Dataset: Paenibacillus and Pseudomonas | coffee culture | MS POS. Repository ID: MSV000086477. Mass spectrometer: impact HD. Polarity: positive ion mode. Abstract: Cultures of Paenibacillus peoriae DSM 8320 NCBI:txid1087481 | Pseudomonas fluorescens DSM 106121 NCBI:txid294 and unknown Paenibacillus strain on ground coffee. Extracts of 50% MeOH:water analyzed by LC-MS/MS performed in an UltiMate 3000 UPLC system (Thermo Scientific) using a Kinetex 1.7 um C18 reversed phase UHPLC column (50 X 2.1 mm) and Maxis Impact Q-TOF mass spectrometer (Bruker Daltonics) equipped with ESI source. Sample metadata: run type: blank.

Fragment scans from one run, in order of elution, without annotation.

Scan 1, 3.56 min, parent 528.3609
[171.1167,100]
[154.0875,92]
[323.2172,21]
[341.2293,20]
[172.1190,12]
[155.0907,9]
[305.2047,6]
[324.2136,5]
[342.2325,5]
[306.1923,5]

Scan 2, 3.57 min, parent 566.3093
[566.3092,100]
[379.1782,93]
[397.1906,91]
[398.1925,19]
[380.1830,19]
[563.3021,5]
[195.0606,4]
[361.1673,3]
[381.1796,3]
[365.1617,3]

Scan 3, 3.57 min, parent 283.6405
[244.0613,100]
[262.0754,92]
[154.0871,69]
[226.0506,33]
[171.1163,20]
[263.0762,15]
[245.0644,10]
[261.1384,9]
[170.0875,9]
[208.0394,7]

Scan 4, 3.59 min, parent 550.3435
[550.3436,100]
[363.2123,59]
[364.2150,12]
[210.0826,2]
[193.1014,2]

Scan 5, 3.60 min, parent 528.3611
[171.1168,100]
[154.0876,93]
[341.2286,24]
[323.2180,23]
[172.1202,11]
[155.0912,10]
[305.2050,8]
[342.2329,6]
[324.2118,6]
[170.0854,5]

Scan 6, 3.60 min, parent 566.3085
[566.3090,100]
[379.1781,85]
[397.1912,78]
[380.1819,24]
[398.1914,14]
[195.0588,12]
[381.1806,5]
[564.3648,5]
[563.2921,4]
[337.0901,4]

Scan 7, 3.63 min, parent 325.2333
[291.1774,100]
[135.0783,59]
[133.0625,59]
[93.0230,55]
[273.1656,54]
[121.0593,54]
[119.0444,52]
[147.0808,46]
[145.0639,45]
[131.0458,43]

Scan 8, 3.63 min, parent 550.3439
[550.3438,100]
[363.2133,62]
[195.0593,10]
[364.2186,9]
[384.1532,5]
[154.0865,4]
[171.1151,3]
[335.1823,3]
[193.1020,2]
[398.1698,2]

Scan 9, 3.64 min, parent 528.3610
[171.1170,100]
[154.0875,80]
[341.2286,20]
[323.2155,16]
[195.0575,15]
[172.1191,11]
[324.2101,8]
[306.1852,7]
[155.0918,7]
[143.0843,7]

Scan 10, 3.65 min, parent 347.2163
[347.2168,100]
[95.0377,5]
[195.0609,4]
[107.0417,4]
[243.0375,4]
[138.0283,3]
[100.0679,2]
[93.0215,2]
[133.0280,2]
[98.9280,2]

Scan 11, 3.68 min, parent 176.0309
[108.0015,100]
[111.0131,71]
[144.0000,46]
[148.0372,40]
[79.9986,33]
[147.0331,33]
[98.9329,33]
[120.0383,32]
[124.9927,28]
[149.0437,28]

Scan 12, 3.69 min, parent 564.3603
[564.3599,100]
[377.2295,32]
[363.2124,16]
[391.2454,7]
[378.2328,6]
[364.2166,4]
[349.1973,2]
[379.2407,2]
[195.0571,2]
[562.3470,2]

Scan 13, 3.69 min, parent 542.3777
[171.1165,100]
[154.0879,80]
[199.1517,30]
[182.1234,28]
[355.2467,18]
[185.1336,16]
[337.2345,15]
[168.1066,13]
[195.0572,13]
[172.1179,10]

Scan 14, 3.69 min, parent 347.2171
[347.2163,100]
[195.0563,12]
[174.9840,12]
[95.0382,4]
[168.0514,4]
[181.0307,4]
[196.0663,4]
[138.0284,4]
[189.0999,4]
[209.0097,4]

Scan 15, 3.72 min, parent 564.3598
[564.3599,100]
[377.2288,23]
[398.1752,22]
[363.2119,14]
[349.1978,12]
[391.2481,9]
[378.2325,7]
[195.0598,5]
[380.1640,4]
[154.0885,3]

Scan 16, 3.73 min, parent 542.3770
[171.1181,100]
[154.0870,85]
[157.0984,30]
[140.0693,24]
[168.1057,23]
[185.1341,22]
[195.0584,20]
[355.2466,17]
[182.1233,17]
[309.1976,16]

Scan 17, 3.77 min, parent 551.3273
[551.3293,100]
[364.1988,45]
[182.1240,26]
[154.0878,19]
[199.1516,17]
[195.0593,16]
[171.1160,15]
[548.3584,13]
[365.1974,10]
[363.2161,9]

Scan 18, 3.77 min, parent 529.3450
[154.0882,100]
[172.1010,87]
[195.0572,27]
[155.0900,18]
[173.1041,15]
[171.1172,12]
[324.2004,11]
[306.1874,10]
[152.0733,6]
[342.2088,5]

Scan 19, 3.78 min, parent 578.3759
[578.3760,100]
[391.2461,33]
[392.2480,8]
[363.2119,3]
[576.3602,2]
[221.1380,1]
[393.2509,1]
[210.0840,1]

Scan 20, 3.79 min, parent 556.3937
[199.1521,100]
[182.1231,94]
[171.1169,65]
[369.2625,43]
[154.0875,41]
[351.2511,36]
[352.2383,16]
[333.2396,13]
[200.1552,12]
[334.2244,12]

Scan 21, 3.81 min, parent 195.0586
[138.0283,100]
[195.0588,26]
[110.0278,26]
[123.0018,13]
[83.0109,6]
[139.0316,6]
[108.9959,3]

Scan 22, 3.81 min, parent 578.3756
[578.3759,100]
[391.2462,28]
[363.2125,22]
[392.2488,5]
[364.2165,4]
[210.0828,1]
[576.3574,1]
[393.2495,1]

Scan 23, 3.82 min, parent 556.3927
[171.1166,100]
[154.0874,80]
[182.1237,18]
[199.1515,17]
[369.2637,16]
[351.2510,14]
[341.2289,13]
[323.2171,11]
[172.1197,10]
[155.0910,9]

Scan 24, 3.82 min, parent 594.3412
[594.3417,100]
[407.2141,60]
[425.2219,40]
[379.1769,29]
[397.1869,27]
[408.2155,13]
[380.1807,9]
[337.0932,6]
[195.0600,6]
[352.2342,6]

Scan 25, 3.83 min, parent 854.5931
[341.2307,100]
[480.3387,60]
[171.1160,38]
[327.2119,36]
[494.3547,35]
[307.2206,31]
[154.0880,22]
[481.3423,16]
[157.0984,15]
[495.3602,14]

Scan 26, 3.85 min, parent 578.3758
[578.3757,100]
[391.2456,26]
[363.2134,15]
[392.2503,6]
[516.3331,4]
[548.3671,4]
[364.2185,3]
[576.3582,2]
[195.0605,2]
[405.2637,1]

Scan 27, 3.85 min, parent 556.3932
[171.1165,100]
[154.0876,76]
[199.1521,51]
[182.1220,47]
[369.2630,24]
[351.2516,17]
[195.0581,17]
[323.2170,13]
[334.2220,9]
[172.1206,9]

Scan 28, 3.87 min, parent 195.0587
[138.0284,100]
[195.0587,29]
[110.0278,22]
[123.0021,14]
[83.0111,7]
[139.0316,6]
[108.9962,4]

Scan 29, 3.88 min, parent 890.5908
[890.5901,100]
[703.4651,8]
[704.4654,2]
[550.3430,2]
[341.2306,1]
[705.4732,1]
[551.3399,1]
[195.0599,1]
[494.3503,1]
[363.2155,1]

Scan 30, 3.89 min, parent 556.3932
[171.1164,100]
[154.0879,91]
[195.0584,78]
[172.1217,17]
[182.1252,16]
[351.2505,13]
[369.2609,13]
[323.2203,12]
[341.2299,11]
[199.1516,11]

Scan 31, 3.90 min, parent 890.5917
[890.5898,100]
[703.4651,9]
[550.3417,2]
[704.4650,2]
[705.4663,2]
[551.3484,1]
[171.1181,1]
[107.9225,1]
[310.2130,1]
[195.0559,1]

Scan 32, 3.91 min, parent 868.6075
[341.2291,100]
[494.3538,71]
[307.2221,36]
[171.1171,34]
[154.0879,25]
[495.3578,22]
[342.2327,15]
[323.2183,14]
[324.2475,8]
[308.2260,7]

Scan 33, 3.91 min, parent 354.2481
[352.2311,100]
[354.2480,85]
[195.0594,14]
[98.9307,12]
[174.9956,9]
[292.9650,9]
[154.0869,8]
[135.0770,8]
[163.0086,6]
[290.1907,6]

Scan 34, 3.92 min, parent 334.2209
[334.2219,100]
[332.2055,60]
[149.0239,53]
[104.9872,16]
[195.0604,15]
[95.0388,12]
[98.9315,10]
[109.0581,8]
[167.1146,8]
[81.0206,7]

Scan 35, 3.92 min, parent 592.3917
[592.3915,100]
[405.2616,19]
[590.3796,13]
[391.2468,9]
[377.2312,7]
[363.2141,6]
[406.2678,5]
[195.0587,4]
[310.2168,4]
[403.2510,3]

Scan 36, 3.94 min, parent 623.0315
[540.0026,100]
[623.0333,100]
[477.9836,40]
[558.0154,33]
[393.9595,23]
[475.9858,21]
[455.9793,16]
[415.9619,13]
[413.9663,12]
[331.9377,9]

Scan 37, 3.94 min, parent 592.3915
[592.3909,100]
[405.2607,20]
[363.2147,17]
[590.3759,10]
[406.2644,5]
[377.2282,4]
[308.2018,4]
[364.2163,3]
[403.2506,3]
[419.2810,3]

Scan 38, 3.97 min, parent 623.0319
[623.0317,100]
[540.0030,83]
[477.9843,31]
[558.0132,29]
[475.9868,15]
[455.9816,14]
[393.9594,11]
[541.0053,11]
[310.2186,11]
[415.9616,10]

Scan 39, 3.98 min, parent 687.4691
[687.4696,100]
[354.2483,28]
[500.3410,12]
[363.2119,10]
[355.2516,8]
[347.2142,7]
[501.3435,5]
[171.1167,3]
[364.2147,2]
[375.2521,2]

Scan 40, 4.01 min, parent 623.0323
[623.0331,100]
[540.0032,93]
[558.0157,33]
[477.9829,32]
[475.9884,23]
[393.9611,17]
[455.9805,16]
[413.9662,16]
[415.9634,13]
[310.2181,11]

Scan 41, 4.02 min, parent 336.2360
[336.2364,100]
[334.2216,35]
[195.0606,11]
[98.9296,10]
[256.9453,7]
[292.9668,5]
[101.9051,4]
[138.0255,4]
[148.9798,4]
[315.0249,4]

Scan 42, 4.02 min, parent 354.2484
[354.2502,100]
[352.2299,49]
[98.9297,20]
[109.0567,11]
[195.0566,11]
[116.9445,8]
[283.1914,7]
[154.0869,7]
[319.2134,7]
[274.9514,6]

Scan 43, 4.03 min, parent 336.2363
[336.2364,100]
[334.2205,34]
[195.0594,15]
[110.0175,8]
[95.9994,6]
[210.0832,6]
[292.9712,6]
[98.9282,6]
[154.0862,4]
[152.9730,3]

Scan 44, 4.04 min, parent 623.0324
[623.0330,100]
[540.0026,85]
[477.9819,33]
[558.0150,26]
[475.9891,19]
[393.9574,17]
[455.9796,13]
[415.9634,12]
[541.0065,12]
[413.9673,11]

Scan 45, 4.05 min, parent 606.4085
[606.4093,100]
[419.2786,20]
[391.2451,14]
[392.2476,6]
[195.0596,5]
[420.2814,5]
[604.3895,3]
[336.2379,3]
[170.0844,2]
[154.0874,2]

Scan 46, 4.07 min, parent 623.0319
[540.0022,100]
[623.0316,97]
[558.0143,35]
[477.9836,33]
[475.9868,18]
[455.9774,18]
[393.9579,14]
[415.9615,12]
[413.9665,11]
[541.0088,10]

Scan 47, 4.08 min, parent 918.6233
[918.6210,100]
[731.4949,6]
[703.4543,3]
[916.6104,3]
[578.3778,3]
[195.0647,2]
[732.5048,2]
[334.2277,2]
[550.3435,1]
[188.1001,1]

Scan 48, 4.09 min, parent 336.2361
[336.2367,100]
[334.2216,78]
[98.9277,16]
[195.0588,15]
[110.0155,12]
[292.9644,9]
[116.9464,9]
[109.0581,8]
[101.9056,7]
[256.9429,7]

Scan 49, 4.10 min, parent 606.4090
[606.4081,100]
[419.2794,16]
[363.2115,16]
[171.1179,10]
[154.0878,9]
[195.0576,8]
[391.2437,7]
[170.0853,7]
[307.2203,6]
[420.2818,5]

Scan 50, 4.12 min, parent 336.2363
[336.2359,100]
[334.2194,64]
[195.0582,20]
[138.0285,12]
[98.9294,8]
[110.0248,7]
[133.0576,6]
[161.0382,5]
[311.1192,5]

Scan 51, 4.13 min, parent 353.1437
[353.1441,100]
[195.0604,6]
[351.2198,3]
[264.1381,3]
[196.0640,3]
[133.0634,3]
[267.0985,3]
[139.0345,2]
[160.9799,2]
[95.9971,2]

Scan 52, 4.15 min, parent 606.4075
[606.4064,100]
[195.0588,30]
[363.2115,28]
[419.2773,23]
[154.0869,19]
[334.2196,18]
[171.1162,16]
[170.0843,12]
[196.0613,12]
[604.3979,10]

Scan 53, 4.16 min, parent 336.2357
[336.2359,100]
[334.2207,76]
[195.0592,25]
[98.9311,14]
[176.1095,8]
[292.9622,7]
[147.0459,6]
[151.0376,6]
[259.1518,5]
[232.9413,5]

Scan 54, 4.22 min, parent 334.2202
[334.2191,100]
[332.2032,31]
[149.0223,27]
[195.0565,15]
[104.9902,12]
[202.0851,6]
[98.9267,6]
[116.9447,5]
[227.9936,4]
[153.1620,4]

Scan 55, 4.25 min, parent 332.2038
[332.2048,100]
[149.0235,35]
[95.0391,27]
[125.0542,16]
[109.0570,13]
[141.0537,12]
[98.9311,11]
[81.0197,10]
[158.0830,9]
[194.0845,8]

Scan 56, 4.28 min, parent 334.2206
[334.2194,100]
[332.2060,40]
[149.0239,11]
[104.9888,6]
[195.0565,6]
[277.0880,6]
[95.0425,4]
[150.0281,3]
[143.0597,3]
[109.0608,3]

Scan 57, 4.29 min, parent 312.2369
[209.0907,100]
[153.0190,23]
[111.0006,21]
[191.0758,20]
[210.0942,17]
[237.0883,17]
[179.1121,15]
[95.0399,11]
[181.0916,10]
[109.0568,10]

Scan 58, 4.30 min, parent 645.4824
[334.2198,100]
[336.2357,54]
[338.2526,34]
[332.2043,33]
[335.2238,18]
[333.1556,17]
[333.1973,10]
[337.2422,8]
[337.0914,7]
[339.2531,5]

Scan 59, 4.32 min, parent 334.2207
[334.2211,100]
[332.2072,51]
[149.0247,41]
[116.9430,6]

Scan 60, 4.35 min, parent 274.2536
[274.2534,100]
[256.2400,24]
[195.0574,16]
[138.0291,15]
[106.0428,8]
[102.0449,6]
[257.2424,6]
[230.2222,5]
[88.0252,5]
[111.0356,4]

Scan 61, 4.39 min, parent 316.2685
[95.0391,100]
[109.0577,86]
[81.0198,48]
[83.0354,37]
[97.0553,33]
[107.0421,33]
[161.0986,32]
[135.0786,32]
[155.1082,31]
[133.0619,30]

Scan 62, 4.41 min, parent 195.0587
[138.0284,100]
[195.0587,29]
[110.0281,23]
[123.0020,12]
[83.0109,6]
[139.0313,4]
[108.9963,4]

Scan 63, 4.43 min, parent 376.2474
[376.2476,100]
[292.1847,32]
[302.1683,29]
[195.0602,22]
[293.1660,17]
[209.1015,13]
[218.1008,13]
[208.1176,11]
[275.1581,7]
[303.1682,7]

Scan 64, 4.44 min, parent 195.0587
[138.0283,100]
[195.0587,28]
[110.0279,25]
[123.0021,13]
[83.0111,7]
[139.0304,5]
[108.9964,4]

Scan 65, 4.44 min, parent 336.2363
[336.2365,100]
[194.0859,20]
[208.1036,19]
[334.2195,16]
[195.0586,3]
[317.2298,3]
[195.0893,2]
[317.7371,2]
[292.9676,2]
[110.0211,2]

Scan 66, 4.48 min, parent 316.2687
[95.0387,100]
[109.0581,55]
[123.0758,38]
[119.0442,31]
[81.0200,29]
[133.0620,27]
[121.0588,23]
[155.1089,22]
[141.0887,21]
[97.0551,21]

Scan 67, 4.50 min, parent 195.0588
[138.0284,100]
[195.0589,27]
[110.0280,25]
[123.0022,13]
[83.0113,6]
[139.0311,6]
[108.9960,3]

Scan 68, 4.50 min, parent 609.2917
[195.0588,100]
[119.0441,52]
[135.0423,26]
[196.0621,9]
[120.0480,5]
[281.1187,4]
[415.2026,3]
[107.0416,3]
[129.0154,3]

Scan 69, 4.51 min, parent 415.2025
[119.0441,100]
[135.0420,18]
[120.0478,12]
[107.0416,9]
[91.0079,4]

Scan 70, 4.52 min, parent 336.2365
[336.2374,100]
[334.2207,40]
[180.0682,14]
[194.0863,10]
[208.1046,5]
[274.9573,4]
[181.0720,4]
[195.0623,3]
[195.0916,3]
[292.9637,3]

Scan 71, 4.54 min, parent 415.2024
[119.0442,100]
[135.0420,14]
[107.0414,13]
[120.0468,11]
[354.2187,8]
[195.0569,4]
[91.0069,4]
[372.2266,3]
[133.0262,3]

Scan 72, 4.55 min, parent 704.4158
[437.1855,100]
[438.1900,28]
[290.1906,17]
[439.1912,5]
[291.1933,4]

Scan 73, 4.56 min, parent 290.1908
[290.1900,100]
[147.0450,13]
[107.0400,11]
[95.0383,9]
[165.0925,7]
[185.0705,7]
[245.0538,7]
[151.0744,6]
[224.0784,6]
[215.0377,6]

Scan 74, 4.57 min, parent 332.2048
[332.2059,100]
[330.1877,71]
[149.0224,14]
[98.9283,7]
[195.0571,7]
[134.9630,6]
[135.0807,6]
[194.0849,5]
[241.0577,5]
[119.0462,5]

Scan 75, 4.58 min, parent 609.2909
[195.0586,100]
[119.0445,56]
[135.0423,28]
[196.0598,13]
[437.1831,6]
[136.0459,5]
[281.1193,4]
[415.2030,4]
[107.0420,4]
[129.0153,4]

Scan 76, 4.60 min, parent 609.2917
[195.0589,100]
[119.0442,54]
[135.0423,25]
[196.0621,11]
[120.0473,8]
[437.1880,5]
[281.1207,4]
[107.0411,4]
[129.0145,4]
[415.2024,4]

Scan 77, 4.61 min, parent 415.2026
[119.0442,100]
[135.0419,21]
[107.0418,14]
[120.0479,9]
[133.0270,6]
[195.0564,5]
[332.2025,5]
[117.0270,4]
[91.0059,4]

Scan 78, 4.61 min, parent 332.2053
[332.2042,100]
[330.1902,39]
[149.0242,9]
[104.9869,8]
[314.1899,8]
[134.9603,7]
[95.0383,6]
[196.0590,6]
[123.0782,6]
[121.0598,5]

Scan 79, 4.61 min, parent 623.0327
[623.0327,100]
[540.0027,85]
[477.9830,29]
[558.0140,27]
[475.9887,17]
[455.9821,15]
[393.9594,12]
[415.9615,10]
[413.9668,10]
[331.9373,9]

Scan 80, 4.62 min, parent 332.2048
[332.2040,100]
[330.1873,31]
[149.0235,19]
[95.0386,9]
[121.0610,6]
[314.2019,6]
[98.9311,5]
[201.0134,5]
[135.0811,5]
[125.0568,5]

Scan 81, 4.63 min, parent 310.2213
[247.1833,100]
[149.0604,35]
[179.1119,24]
[121.0605,17]
[275.1812,14]
[131.0463,13]
[163.0803,13]
[248.1869,13]
[145.0667,11]
[135.0775,11]

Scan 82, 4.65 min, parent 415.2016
[119.0441,100]
[107.0422,16]
[135.0425,13]
[120.0484,11]
[133.0258,8]
[91.0068,7]
[332.2039,4]
[195.0580,3]

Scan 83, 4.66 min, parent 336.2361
[336.2377,100]
[195.0584,7]
[334.2203,7]
[133.0246,6]
[98.9295,5]
[292.9695,3]
[175.0002,3]
[334.1869,3]
[180.0723,3]
[154.0104,2]

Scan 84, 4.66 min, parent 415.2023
[119.0441,100]
[135.0417,13]
[107.0405,13]
[120.0477,12]
[133.0247,6]
[195.0598,4]
[91.0054,4]
[246.0780,4]

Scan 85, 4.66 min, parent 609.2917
[195.0582,100]
[119.0441,58]
[135.0419,40]
[196.0620,9]
[107.0409,8]
[133.0267,7]
[120.0473,7]
[292.2077,6]
[437.1827,6]
[129.0154,5]

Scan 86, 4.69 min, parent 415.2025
[119.0439,100]
[135.0428,19]
[120.0474,14]
[133.0265,13]
[107.0418,9]
[195.0605,6]
[117.0280,3]

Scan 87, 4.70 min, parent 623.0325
[623.0319,100]
[540.0021,87]
[477.9829,35]
[558.0121,28]
[475.9854,22]
[393.9597,18]
[455.9794,15]
[415.9637,12]
[413.9642,11]
[541.0062,10]

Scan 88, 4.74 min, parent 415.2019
[119.0440,100]
[133.0260,73]
[135.0424,21]
[195.0600,18]
[107.0426,18]
[120.0481,12]
[134.0282,10]
[151.0406,9]
[103.0101,7]
[396.2174,5]

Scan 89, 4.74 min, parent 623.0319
[623.0316,100]
[540.0023,79]
[477.9840,31]
[558.0148,27]
[320.2399,17]
[316.2078,17]
[455.9800,15]
[475.9853,14]
[393.9612,14]
[415.9626,11]

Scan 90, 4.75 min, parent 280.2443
[95.0391,100]
[81.0199,71]
[109.0578,62]
[93.0229,36]
[133.0626,35]
[105.0256,33]
[91.0071,32]
[119.0445,28]
[147.0804,28]
[107.0412,25]

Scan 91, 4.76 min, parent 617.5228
[320.2403,100]
[321.2435,20]

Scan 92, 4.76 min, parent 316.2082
[316.2101,100]
[149.0227,37]
[104.9889,20]
[225.0159,12]
[83.0337,7]
[97.0530,7]
[142.9637,7]
[244.0566,7]
[107.0424,7]

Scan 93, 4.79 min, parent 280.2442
[95.0394,100]
[81.0197,87]
[109.0575,80]
[133.0622,46]
[119.0445,45]
[67.0006,43]
[93.0220,39]
[123.0770,35]
[105.0264,33]
[107.0410,31]

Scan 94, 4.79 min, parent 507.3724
[507.3719,100]
[505.3561,47]
[210.0829,43]
[318.2244,32]
[320.2407,32]
[195.0588,28]
[321.2451,8]
[319.2257,5]
[211.0880,5]
[196.0626,4]

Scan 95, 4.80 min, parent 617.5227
[320.2405,100]
[321.2440,22]
[316.2081,14]
[317.2120,13]
[318.2226,13]
[540.0025,9]
[558.0161,4]
[477.9880,4]

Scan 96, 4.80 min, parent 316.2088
[316.2089,100]
[149.0239,7]
[98.9296,4]
[256.2431,4]
[225.0306,4]
[134.9622,3]
[104.9907,3]
[116.9436,3]
[86.9975,3]
[125.0547,2]

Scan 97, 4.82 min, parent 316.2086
[316.2087,100]
[187.0817,28]
[199.0839,10]
[149.0269,10]
[171.0481,8]
[69.0182,7]
[284.1335,6]
[135.0775,6]
[119.0466,6]
[90.9302,5]

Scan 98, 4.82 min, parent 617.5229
[320.2404,100]
[321.2437,20]
[318.2238,3]

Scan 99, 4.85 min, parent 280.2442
[95.0391,100]
[109.0578,64]
[81.0204,61]
[147.0802,31]
[133.0620,30]
[93.0227,27]
[83.0357,27]
[119.0435,27]
[105.0257,26]
[121.0608,24]

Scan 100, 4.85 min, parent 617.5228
[320.2403,100]
[321.2433,20]
[318.2239,6]
[317.2120,3]
